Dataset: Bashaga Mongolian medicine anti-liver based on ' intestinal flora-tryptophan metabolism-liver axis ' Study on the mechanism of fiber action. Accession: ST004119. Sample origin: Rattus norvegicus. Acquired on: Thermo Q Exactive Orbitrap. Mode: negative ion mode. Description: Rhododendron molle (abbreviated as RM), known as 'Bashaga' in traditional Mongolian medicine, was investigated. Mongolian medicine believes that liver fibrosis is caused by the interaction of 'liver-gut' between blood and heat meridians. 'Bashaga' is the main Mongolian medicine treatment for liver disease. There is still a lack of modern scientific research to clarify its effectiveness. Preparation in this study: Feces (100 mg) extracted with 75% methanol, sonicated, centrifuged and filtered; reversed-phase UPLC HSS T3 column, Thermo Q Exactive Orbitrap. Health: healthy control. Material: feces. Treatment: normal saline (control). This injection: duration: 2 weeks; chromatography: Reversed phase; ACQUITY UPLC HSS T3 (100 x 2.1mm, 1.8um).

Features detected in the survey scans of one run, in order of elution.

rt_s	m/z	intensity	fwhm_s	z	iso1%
471	455.2419	2.6e5	13	-	-
471	271.2280	2.1e5	9	-	-
471	595.2891	1.8e5	11	-	-
471	623.4527	1.6e5	76	-	-
471	503.3382	1.4e5	9	-	-
471	506.3247	1.1e5	9	-	-
471	634.3335	9.9e4	9	-	-
471	451.3432	9.4e4	11	-	-
471	556.3173	8.9e4	9	-	-
471	419.2805	7.8e4	20	-	-
471	376.2577	6.7e4	22	-	-
471	506.3579	4.4e4	17	-	-
471	129.0545	3.2e4	24	-	-
473	365.2310	4.4e5	9	1	23
473	602.1790	4.0e5	9	-	-
473	604.1753	3.4e5	11	1	30
473	460.0822	3.2e5	9	1	24
473	458.0854	2.7e5	13	1	29
473	449.1274	1.9e5	20	-	-
473	432.1373	1.8e5	17	1	37
473	361.2387	1.7e5	11	-	-
473	465.1562	1.5e5	6	-	-
473	380.1661	1.5e5	9	-	-
473	543.0987	1.3e5	13	-	-
473	439.2161	1.3e5	9	-	-
473	440.1506	1.3e5	9	-	-
473	497.0939	1.2e5	9	-	-
473	416.1431	1.1e5	9	-	-
473	629.1973	1.1e5	9	-	-
473	442.1660	1.1e5	11	-	-
473	445.1744	1.0e5	6	-	-
473	482.1462	9.6e4	9	-	-
473	433.2963	9.1e4	9	-	-
473	414.1585	8.8e4	6	-	-
473	431.3167	8.4e4	15	-	-
473	426.1022	8.3e4	17	-	-
473	325.1844	8.2e4	171	-	-
473	479.1546	8.0e4	9	-	-
473	612.2076	7.5e4	11	-	-
473	551.3951	7.5e4	43	-	-
473	560.0886	7.4e4	11	-	-
473	451.1241	7.1e4	11	-	-
473	196.8106	6.9e4	22	-	-
473	438.1714	6.9e4	9	-	-
473	656.2161	6.5e4	6	-	-
473	437.3121	6.0e4	20	-	-
473	395.1729	5.6e4	6	-	-
473	293.2490	5.4e4	13	-	-
473	420.1132	5.1e4	15	-	-
473	433.2183	5.1e4	11	-	-
473	226.8010	3.5e4	15	-	-
473	123.0076	3.5e4	28	-	-
475	561.3279	4.8e5	9	1	30
475	405.3011	2.8e5	13	1	28
475	112.9844	2.4e5	67	-	-
475	524.3353	2.4e5	9	-	-
475	526.3518	1.8e5	9	-	-
475	226.8236	1.5e5	96	-	-
475	247.1703	1.5e5	9	-	-
475	557.2729	1.3e5	9	-	-
475	463.3431	1.1e5	15	-	-
475	120.8976	1.1e5	24	-	-
475	385.2375	1.0e5	9	-	-
475	454.0540	1.0e5	15	-	-
475	577.0785	6.9e4	17	-	-
475	483.2731	5.7e4	11	-	-
475	465.3210	5.5e4	20	-	-
475	476.1461	4.5e4	9	-	-
475	200.8049	4.4e4	28	-	-
475	513.2875	4.3e4	22	-	-
475	525.2861	3.8e4	15	-	-
475	217.8536	3.2e4	11	-	-
475	533.0699	3.1e4	15	-	-
475	134.8960	2.2e4	28	-	-
477	240.9018	2.6e5	107	-	-
477	399.2541	1.4e5	7	-	-
477	265.2174	9.4e4	17	-	-
477	456.0509	7.4e4	15	-	-
477	655.4786	6.5e4	46	1	55
477	624.4560	6.3e4	35	-	-
477	443.3161	5.7e4	13	-	-
477	363.2215	5.3e4	15	-	-
477	321.2433	4.8e4	13	-	-
477	494.7896	4.5e4	24	-	-
477	407.2803	1.7e4	24	-	-
479	471.3480	3.6e5	9	-	-
479	232.8584	1.7e5	83	-	-
479	245.9031	7.2e4	67	-	-
479	355.8495	4.8e4	33	-	-
479	335.8623	3.2e4	39	-	-
479	545.0997	3.1e4	17	-	-
479	178.8422	2.8e4	15	-	-
479	195.8938	2.6e4	13	-	-
479	171.9096	1.7e4	20	-	-
482	453.3010	3.8e5	7	-	-
482	375.2541	3.2e5	11	-	-
482	566.2192	1.2e5	17	-	-
482	534.2813	1.1e5	11	-	-
482	479.2829	5.1e4	15	-	-
482	204.8632	4.7e4	33	-	-
